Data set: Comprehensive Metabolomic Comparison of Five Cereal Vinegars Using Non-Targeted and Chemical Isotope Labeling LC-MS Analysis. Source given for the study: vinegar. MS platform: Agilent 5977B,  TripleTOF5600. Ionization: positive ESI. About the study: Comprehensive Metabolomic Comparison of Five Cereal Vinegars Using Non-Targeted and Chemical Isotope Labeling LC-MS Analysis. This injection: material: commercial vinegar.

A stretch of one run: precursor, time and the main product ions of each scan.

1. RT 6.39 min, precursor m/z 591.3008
peak  ProductMz  INTENSITY
1  265.1355  34
2  292.1249  50
3  293.1377  36
4  294.1582  36
5  305.1387  36
6  392.2115  41
7  407.2098  76
8  422.2130  47
9  507.2639  38
10  519.2620  57
11  537.2554  97
12  537.2970  58
13  543.1943  44
14  573.3023  100

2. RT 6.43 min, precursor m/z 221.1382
peak  ProductMz  INTENSITY
1  53.0415  16
2  56.9700  13
3  57.0367  100
4  69.0368  85
5  73.0309  37
6  77.0440  38
7  86.0990  16
8  88.9854  16
9  112.9897  32
10  117.0496  14
11  117.0583  14
12  121.0646  19
13  131.0028  25
14  135.0681  46

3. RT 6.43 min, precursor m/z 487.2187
peak  ProductMz  INTENSITY
1  70.0668  24
2  86.0951  6
3  181.0896  18
4  181.1004  7
5  209.0823  7
6  209.0973  11
7  213.1311  7
8  247.1361  6
9  266.0946  8
10  279.1132  6
11  279.1339  100
12  325.1242  7
13  337.1785  7
14  469.1895  11

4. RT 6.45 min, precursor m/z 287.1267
peak  ProductMz  INTENSITY
1  70.0672  73
2  72.0850  50
3  111.0566  29
4  116.0693  87
5  128.1071  48
6  143.0431  100
7  144.1009  47
8  157.0596  59
9  169.0921  24
10  171.0356  28
11  185.0552  56
12  199.0927  34
13  227.1049  23
14  287.1293  25

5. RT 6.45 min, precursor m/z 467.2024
peak  ProductMz  INTENSITY
1  73.0305  32
2  128.0579  16
3  156.0802  40
4  162.0678  24
5  174.0948  18
6  175.0177  18
7  186.0895  57
8  203.1134  76
9  231.9092  14
10  306.1378  32
11  335.1717  42
12  338.1975  26
13  449.2027  98
14  467.1985  100

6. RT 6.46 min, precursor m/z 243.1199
peak  ProductMz  INTENSITY
1  154.0647  18
2  157.0103  16
3  167.0605  19
4  168.0703  22
5  169.0562  17
6  169.0731  20
7  181.0802  20
8  182.0839  79
9  195.0882  24
10  197.0708  19
11  206.0857  18
12  207.0968  18
13  225.1016  12
14  243.1162  100

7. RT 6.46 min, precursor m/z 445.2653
peak  ProductMz  INTENSITY
1  86.0985  69
2  130.0523  7
3  147.0690  9
4  148.0598  21
5  157.1314  43
6  185.1306  42
7  261.1443  100
8  269.0783  10
9  295.1319  12
10  298.2155  26
11  341.0027  6
12  341.0298  25
13  399.1746  6
14  445.2632  16

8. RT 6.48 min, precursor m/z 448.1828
peak  ProductMz  INTENSITY
1  86.0994  13
2  97.0286  55
3  115.0351  20
4  120.0836  14
5  156.0759  12
6  166.0889  25
7  170.0498  12
8  211.0617  28
9  218.1078  19
10  238.0745  20
11  255.1016  15
12  312.1410  17
13  385.1476  100
14  448.1810  64

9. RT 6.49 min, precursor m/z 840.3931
peak  ProductMz  INTENSITY
1  226.1167  22
2  233.1261  12
3  244.1311  40
4  261.1177  10
5  389.1726  8
6  452.2205  26
7  469.2297  21
8  469.2589  10
9  486.2441  17
10  597.2557  27
11  597.2781  26
12  632.2930  20
13  632.3176  10
14  840.3936  100

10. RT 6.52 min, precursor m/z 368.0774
peak  ProductMz  INTENSITY
1  86.0978  100
2  132.0081  9
3  137.0603  26
4  142.0668  10
5  149.0602  8
6  174.0215  11
7  179.0727  7
8  213.0948  8
9  217.0925  9
10  255.0908  10
11  273.1087  9
12  350.1635  9
13  351.0326  10
14  368.0757  31

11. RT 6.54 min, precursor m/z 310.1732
peak  ProductMz  INTENSITY
1  70.0658  27
2  84.0465  14
3  118.0314  17
4  145.0243  22
5  146.0322  12
6  177.0578  19
7  178.0620  23
8  197.0874  80
9  234.0623  9
10  240.1046  9
11  245.1158  28
12  250.0688  9
13  264.1242  36
14  310.1748  100

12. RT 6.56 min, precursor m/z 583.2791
peak  ProductMz  INTENSITY
1  70.0647  16
2  86.0996  8
3  228.1308  8
4  229.1361  9
5  240.0983  19
6  241.1020  11
7  245.1136  100
8  339.1604  8
9  353.1865  9
10  423.2019  17
11  467.2153  12
12  468.2227  12
13  468.2393  8
14  566.2572  32

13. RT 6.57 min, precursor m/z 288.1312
peak  ProductMz  INTENSITY
1  55.0577  26
2  57.0600  3
3  72.0828  100
4  86.0980  36
5  129.0997  4
6  132.1016  32
7  143.1177  25
8  151.0771  3
9  157.0976  8
10  170.0603  4
11  171.1117  4
12  175.1223  3
13  189.1224  35
14  243.1720  3

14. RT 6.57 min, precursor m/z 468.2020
peak  ProductMz  INTENSITY
1  70.0659  33
2  121.0663  87
3  130.0486  37
4  147.0743  45
5  185.0825  38
6  213.1260  29
7  216.1043  52
8  226.0740  34
9  227.0947  26
10  244.1173  29
11  244.1343  68
12  336.1527  60
13  348.1348  100
14  348.1520  89

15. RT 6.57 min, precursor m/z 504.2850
peak  ProductMz  INTENSITY
1  86.0964  40
2  211.1824  25
3  212.1236  53
4  230.1464  100
5  248.1522  27
6  277.1885  57
7  288.1909  36
8  307.1994  60
9  325.2075  54
10  335.1939  23
11  335.2119  23
12  343.2162  79
13  357.1674  32
14  420.2444  44

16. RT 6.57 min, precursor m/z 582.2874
peak  ProductMz  INTENSITY
1  196.0592  26
2  212.0998  33
3  228.1338  54
4  230.1110  31
5  240.0997  100
6  325.1888  29
7  353.1834  79
8  422.2017  71
9  439.2307  43
10  467.2206  76
11  467.2448  27
12  468.2149  65
13  565.2715  53
14  582.2852  64

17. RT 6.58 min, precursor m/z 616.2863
peak  ProductMz  INTENSITY
1  233.1322  29
2  234.1278  21
3  244.1248  18
4  261.1266  16
5  279.1274  19
6  288.1913  13
7  310.1529  20
8  337.1358  17
9  376.1931  45
10  377.1891  100
11  473.2346  14
12  500.2234  21
13  501.2258  17
14  588.2905  15

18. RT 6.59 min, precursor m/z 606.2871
peak  ProductMz  INTENSITY
1  84.0457  20
2  105.0659  25
3  166.0832  30
4  216.0964  74
5  221.1027  35
6  249.0984  34
7  263.1369  55
8  344.1525  93
9  373.1791  37
10  374.1702  31
11  378.1366  80
12  391.2017  27
13  491.2295  61
14  606.2956  100

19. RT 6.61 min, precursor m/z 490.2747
peak  ProductMz  INTENSITY
1  150.0898  12
2  180.1014  11
3  216.1237  48
4  247.1488  13
5  295.1693  18
6  329.0722  16
7  347.1007  16
8  362.1712  11
9  365.0983  15
10  406.2383  81
11  436.2543  38
12  454.2579  100
13  472.2717  32
14  473.2047  17

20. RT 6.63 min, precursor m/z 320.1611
peak  ProductMz  INTENSITY
1  70.0680  100
2  86.0997  5
3  120.0814  9
4  127.0879  36
5  154.0657  5
6  155.0809  17
7  158.0685  4
8  180.0883  6
9  188.1135  3
10  189.0645  3
11  193.0914  3
12  263.1380  20
13  274.1934  4
14  303.1228  5

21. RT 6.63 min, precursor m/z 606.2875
peak  ProductMz  INTENSITY
1  101.0741  14
2  216.0994  40
3  221.1064  35
4  249.0934  31
5  263.1422  42
6  279.1312  24
7  280.0981  13
8  327.1221  19
9  344.1549  59
10  373.1942  35
11  378.1427  46
12  463.2202  16
13  491.2303  68
14  606.2870  100

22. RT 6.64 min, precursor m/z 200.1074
peak  ProductMz  INTENSITY
1  50.0188  4
2  51.0267  11
3  77.0405  58
4  79.0556  38
5  96.0456  4
6  103.0555  33
7  105.0709  100
8  128.0591  3
9  155.0692  6
10  182.0782  9
11  200.1068  20

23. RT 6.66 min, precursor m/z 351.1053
peak  ProductMz  INTENSITY
1  70.0680  26
2  114.9484  9
3  120.0798  23
4  150.0588  5
5  161.0652  11
6  203.0668  6
7  208.1198  33
8  217.1135  24
9  253.1685  16
10  270.1802  7
11  270.2024  11
12  333.0874  8
13  333.1776  16
14  351.1078  100

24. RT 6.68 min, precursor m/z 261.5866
peak  ProductMz  INTENSITY
1  70.0676  58
2  77.0377  28
3  86.0947  55
4  124.0753  28
5  139.9805  56
6  141.9930  30
7  146.0628  30
8  158.0746  87
9  194.0302  26
10  195.0223  26
11  209.0354  100
12  215.1155  37
13  250.0308  30
14  252.0331  40

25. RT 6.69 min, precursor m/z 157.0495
peak  ProductMz  INTENSITY
1  55.0203  9
2  67.0208  5
3  68.0263  19
4  68.9973  4
5  69.0346  5
6  83.0478  4
7  85.0269  6
8  95.0102  6
9  96.0155  4
10  113.0201  7
11  114.0286  3
12  141.0168  4
13  142.0218  100
14  157.0490  75

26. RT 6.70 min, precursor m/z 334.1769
peak  ProductMz  INTENSITY
1  70.0674  94
2  98.0569  3
3  103.0557  4
4  116.0729  3
5  120.0840  15
6  141.1028  31
7  166.0873  9
8  169.0950  18
9  189.9966  4
10  191.1128  4
11  214.0835  5
12  238.0832  2
13  263.1386  100
14  334.1735  10

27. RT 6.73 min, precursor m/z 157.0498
peak  ProductMz  INTENSITY
1  55.0193  6
2  55.0569  5
3  57.0369  4
4  67.0201  8
5  68.0273  26
6  68.9963  5
7  83.0532  3
8  85.0283  4
9  87.0062  5
10  95.0117  6
11  113.0224  5
12  114.0302  5
13  142.0246  93
14  157.0474  100

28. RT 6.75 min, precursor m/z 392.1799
peak  ProductMz  INTENSITY
1  70.0670  37
2  86.0986  11
3  120.0827  25
4  121.0903  11
5  149.0225  100
6  150.0252  58
7  181.0981  47
8  194.0914  14
9  209.0958  37
10  288.1119  11
11  356.1252  12
12  374.1267  16
13  374.1872  28
14  392.1799  37

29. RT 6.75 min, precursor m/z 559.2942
peak  ProductMz  INTENSITY
1  144.0789  9
2  146.0603  8
3  158.0967  39
4  159.1002  27
5  168.0794  15
6  169.0805  12
7  188.0690  23
8  189.0786  9
9  214.0830  26
10  214.1254  6
11  215.0925  23
12  231.1115  100
13  232.1173  61
14  559.3008  5

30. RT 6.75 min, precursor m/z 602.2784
peak  ProductMz  INTENSITY
1  130.0637  7
2  157.0942  2
3  158.0947  40
4  168.0806  9
5  185.1037  5
6  188.0686  30
7  196.0775  6
8  214.0873  34
9  231.1116  100
10  244.1303  2
11  273.1191  2
12  372.1369  10
13  512.1995  8
14  582.2541  2

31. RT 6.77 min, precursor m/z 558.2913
peak  ProductMz  INTENSITY
1  130.0667  5
2  143.0744  6
3  144.0788  3
4  146.0591  3
5  154.0643  4
6  157.0921  2
7  158.0961  48
8  168.0797  12
9  170.0928  3
10  188.0719  18
11  214.0859  34
12  231.1116  100

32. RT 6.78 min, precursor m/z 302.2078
peak  ProductMz  INTENSITY
1  72.0823  16
2  86.0978  100
3  118.0873  21
4  121.0648  11
5  137.0623  13
6  143.0720  16
7  157.1336  46
8  158.1016  12
9  167.0755  18
10  185.1261  25
11  189.1194  26
12  238.0858  47
13  266.0748  10
14  284.0974  63

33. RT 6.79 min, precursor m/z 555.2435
peak  ProductMz  INTENSITY
1  146.0591  6
2  158.0967  46
3  168.0807  14
4  173.0696  4
5  185.1067  4
6  188.0681  20
7  191.0815  22
8  214.0864  35
9  231.1123  100
10  263.1379  4
11  307.1234  22
12  325.1408  44
13  519.2153  5
14  555.2380  5

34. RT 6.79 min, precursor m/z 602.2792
peak  ProductMz  INTENSITY
1  130.0646  4
2  158.0970  31
3  168.0730  4
4  168.0838  3
5  188.0725  16
6  214.0868  28
7  231.1120  100
8  232.1184  3
9  325.1358  3
10  339.1198  2
11  372.1898  2
12  487.2203  3
13  516.2642  4
14  602.2706  22

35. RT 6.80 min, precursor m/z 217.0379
peak  ProductMz  INTENSITY
1  55.0581  14
2  56.9683  77
3  71.9556  20
4  84.9611  100
5  95.0247  16
6  125.0264  19
7  132.0798  43
8  143.0732  20
9  144.0761  30
10  145.0737  20
11  153.0161  57
12  155.0719  65
13  171.0360  5
14  173.0769  11

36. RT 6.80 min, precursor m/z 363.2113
peak  ProductMz  INTENSITY
1  72.0831  46
2  86.0983  100
3  87.1011  35
4  130.0629  23
5  136.0776  39
6  156.0854  24
7  158.0975  30
8  185.1650  68
9  186.1640  73
10  214.1519  21
11  235.1137  17
12  253.1266  20
13  263.1485  31
14  350.1849  54

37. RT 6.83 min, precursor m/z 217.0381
peak  ProductMz  INTENSITY
1  55.0566  29
2  56.9672  53
3  71.9542  18
4  77.0432  27
5  81.0025  11
6  84.9595  100
7  108.9929  12
8  110.9736  14
9  143.0370  26
10  143.0716  9
11  144.0752  14
12  153.0198  72
13  173.0808  21
14  200.1075  11

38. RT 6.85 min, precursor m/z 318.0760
peak  ProductMz  INTENSITY
1  55.9377  33
2  72.9386  26
3  74.9544  19
4  86.0986  21
5  89.9416  28
6  127.9933  21
7  137.0593  50
8  142.9808  42
9  158.0023  78
10  176.0128  70
11  179.0711  20
12  205.1146  26
13  211.0032  43
14  226.0649  100

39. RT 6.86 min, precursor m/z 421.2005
peak  ProductMz  INTENSITY
1  70.0692  17
2  114.9986  80
3  133.0081  80
4  144.0624  8
5  157.0436  18
6  175.0546  85
7  243.1314  11
8  253.0991  16
9  261.1311  77
10  271.1178  42
11  289.1207  100
12  357.0356  29
13  403.1780  10
14  421.1942  55

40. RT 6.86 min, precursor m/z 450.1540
peak  ProductMz  INTENSITY
1  126.9461  27
2  156.9598  43
3  158.0023  59
4  176.0122  74
5  183.0102  25
6  204.0013  28
7  211.0062  35
8  213.0180  67
9  226.0661  86
10  254.0586  23
11  262.0856  100
12  272.0720  35
13  290.0806  91
14  318.0798  27

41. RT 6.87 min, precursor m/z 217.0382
peak  ProductMz  INTENSITY
1  56.9674  70
2  66.9867  15
3  69.0684  32
4  71.9550  25
5  82.9812  13
6  84.9618  100
7  110.9735  12
8  115.0468  27
9  127.0920  25
10  144.0806  17
11  153.0159  34
12  154.0657  14
13  155.0649  34
14  157.0942  9

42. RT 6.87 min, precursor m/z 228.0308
peak  ProductMz  INTENSITY
1  55.9384  9
2  70.0690  15
3  72.9380  100
4  81.0387  11
5  84.9637  22
6  91.0505  45
7  113.9632  44
8  122.9924  20
9  166.0710  23
10  169.1055  23
11  182.0768  32
12  182.1587  71
13  184.0703  16
14  186.0910  24

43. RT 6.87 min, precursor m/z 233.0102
peak  ProductMz  INTENSITY
1  100.9330  99
2  130.0578  54
3  130.9422  71
4  142.0740  44
5  143.0746  89
6  144.0794  45
7  145.0771  54
8  156.0760  56
9  156.9949  68
10  158.0932  84
11  159.0938  44
12  160.1026  78
13  169.0794  100
14  187.0971  41

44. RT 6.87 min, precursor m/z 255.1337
peak  ProductMz  INTENSITY
1  55.0599  11
2  56.0536  13
3  70.0674  64
4  82.0671  6
5  84.0824  88
6  99.9487  12
7  125.0710  6
8  130.0862  93
9  151.0397  8
10  181.1321  100
11  182.0793  11
12  209.1241  32
13  212.0817  6
14  237.0992  6

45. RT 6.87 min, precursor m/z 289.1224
peak  ProductMz  INTENSITY
1  55.0611  7
2  56.9676  8
3  101.0157  11
4  114.9972  100
5  133.0065  54
6  139.0376  8
7  144.0823  25
8  157.0439  11
9  157.0765  11
10  175.0535  31
11  203.0749  15
12  211.0964  17
13  253.1037  11
14  261.1213  12

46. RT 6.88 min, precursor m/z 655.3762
peak  ProductMz  INTENSITY
1  70.0669  5
2  86.0983  11
3  143.1178  11
4  147.0760  14
5  171.1112  6
6  242.1520  22
7  244.1299  93
8  284.1962  14
9  328.2277  10
10  354.1747  9
11  372.1790  6
12  412.2433  7
13  468.2432  8
14  655.3754  100

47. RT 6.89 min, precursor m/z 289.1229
peak  ProductMz  INTENSITY
1  87.0045  4
2  114.9970  100
3  133.0062  56
4  139.0288  4
5  144.0851  3
6  153.0198  4
7  157.0423  15
8  158.1145  6
9  175.0591  22
10  205.0655  4
11  211.0470  10
12  211.0860  11
13  243.0366  6
14  261.1383  8

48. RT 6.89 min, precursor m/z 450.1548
peak  ProductMz  INTENSITY
1  142.9812  19
2  154.9561  22
3  158.0049  24
4  176.0157  36
5  183.0084  19
6  211.0036  32
7  213.0209  85
8  226.0629  100
9  256.0721  32
10  259.0334  16
11  262.0824  68
12  290.0757  57
13  318.0704  44
14  432.2184  16

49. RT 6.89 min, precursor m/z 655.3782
peak  ProductMz  INTENSITY
1  86.0985  11
2  143.1189  7
3  147.0784  16
4  171.1138  8
5  229.1530  7
6  242.1520  23
7  244.1295  100
8  284.1990  15
9  328.2249  7
10  354.1791  8
11  412.2577  15
12  468.2542  6
13  485.2762  6
14  655.3772  82

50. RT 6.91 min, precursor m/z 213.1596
peak  ProductMz  INTENSITY
1  72.0830  17
2  77.0401  29
3  86.0990  19
4  121.0078  37
5  121.0169  17
6  135.0425  80
7  137.0643  18
8  140.0489  79
9  149.0029  63
10  150.0621  25
11  166.0561  40
12  167.0589  66
13  181.0289  100
14  196.0542  79

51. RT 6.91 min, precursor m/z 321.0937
peak  ProductMz  INTENSITY
1  56.9689  20
2  73.0309  14
3  125.0235  21
4  143.0376  37
5  146.0600  47
6  153.0271  43
7  161.0096  11
8  171.0288  25
9  178.0877  32
10  189.0492  100
11  211.1085  12
12  257.1014  39
13  303.1192  26
14  321.0947  91

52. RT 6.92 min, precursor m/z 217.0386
peak  ProductMz  INTENSITY
1  55.0593  20
2  56.9697  59
3  65.0374  8
4  66.9872  17
5  71.9534  22
6  72.9574  4
7  84.9596  100
8  110.9721  5
9  153.0205  30
10  155.0662  11
11  199.1183  18

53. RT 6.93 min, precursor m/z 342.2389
peak  ProductMz  INTENSITY
1  69.0722  11
2  70.0671  24
3  72.0849  2
4  86.0981  100
5  114.0943  2
6  116.0699  37
7  199.1800  66
8  210.9561  2
9  227.1787  15
10  227.9677  6
11  229.1679  3
12  296.1292  2
13  324.1286  5

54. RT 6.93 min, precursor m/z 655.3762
peak  ProductMz  INTENSITY
1  86.0979  8
2  130.0501  7
3  143.1170  8
4  147.0729  15
5  171.1117  8
6  229.1529  11
7  242.1453  21
8  244.1281  100
9  284.1892  12
10  328.2235  27
11  355.1657  9
12  372.1864  12
13  412.2516  13
14  655.3846  52

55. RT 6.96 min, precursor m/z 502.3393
peak  ProductMz  INTENSITY
1  72.0830  15
2  86.0991  30
3  144.0820  58
4  145.0791  20
5  173.1111  53
6  185.1656  78
7  186.1158  5
8  201.1276  5
9  203.1169  13
10  213.1600  100
11  229.1494  7
12  231.1676  17
13  329.2236  6
14  330.2466  61

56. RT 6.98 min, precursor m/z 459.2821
peak  ProductMz  INTENSITY
1  69.0747  14
2  72.0839  19
3  86.0979  59
4  116.0674  22
5  144.0790  100
6  173.1032  39
7  177.0583  28
8  188.1266  46
9  199.1840  77
10  227.1726  72
11  233.1128  27
12  287.1895  64
13  287.2045  30
14  326.2473  24

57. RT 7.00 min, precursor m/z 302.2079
peak  ProductMz  INTENSITY
1  55.0572  17
2  57.0588  4
3  72.0826  100
4  86.0961  23
5  132.1008  32
6  143.1170  36
7  157.1362  6
8  171.1131  27
9  203.1366  30
10  258.0738  2
11  273.1435  2

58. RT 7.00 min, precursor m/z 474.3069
peak  ProductMz  INTENSITY
1  72.0826  22
2  86.0973  5
3  132.1024  15
4  143.0720  5
5  143.1194  32
6  144.0800  100
7  171.1116  79
8  173.1068  52
9  203.1392  40
10  227.0727  8
11  239.1658  3
12  302.2058  76
13  338.0949  15
14  382.1251  10

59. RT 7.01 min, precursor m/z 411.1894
peak  ProductMz  INTENSITY
1  70.0673  3
2  70.0725  7
3  91.0617  6
4  144.0811  100
5  146.9731  4
6  169.1330  19
7  171.0863  5
8  173.1062  34
9  194.1023  12
10  197.1307  33
11  233.0489  4
12  296.1926  3
13  382.1206  6
14  411.1884  13

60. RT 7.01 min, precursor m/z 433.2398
peak  ProductMz  INTENSITY
1  86.1011  2
2  132.1040  3
3  144.0815  100
4  144.1160  7
5  165.0950  3
6  171.0940  9
7  173.1086  48
8  185.0907  5
9  215.1406  3
10  261.1318  8
11  283.1225  4
12  314.2131  2
